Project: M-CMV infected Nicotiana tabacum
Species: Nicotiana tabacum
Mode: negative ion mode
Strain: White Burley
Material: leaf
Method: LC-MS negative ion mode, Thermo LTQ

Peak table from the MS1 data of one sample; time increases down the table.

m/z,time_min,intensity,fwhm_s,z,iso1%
324.4,6.52,6.9e2,8,-,-
178.3,6.53,2.2e3,6,-,-
236.7,6.54,1.9e3,16,1,15
88.2,6.56,3.8e3,26,-,-
222.1,6.58,7.8e2,2,-,-
278.2,6.59,6.8e2,13,-,-
236.3,6.60,1.7e3,2,-,-
228.9,6.61,1.1e3,11,-,-
160.2,6.61,1.1e3,4,-,-
192.9,6.64,2.1e3,25,-,-
254.3,6.65,1.5e3,4,-,-
250.9,6.65,9.2e2,15,-,-
246.7,6.68,7.3e2,3,-,-
236.3,6.70,1.7e3,2,-,-
278.6,6.72,8.9e2,6,-,-
222.1,6.74,1.7e3,6,-,-
178.2,6.87,1.8e3,8,-,-
178.2,7.10,1.5e3,6,-,-
222.1,7.44,1.1e3,4,-,-
278.5,7.45,7.6e2,11,-,-
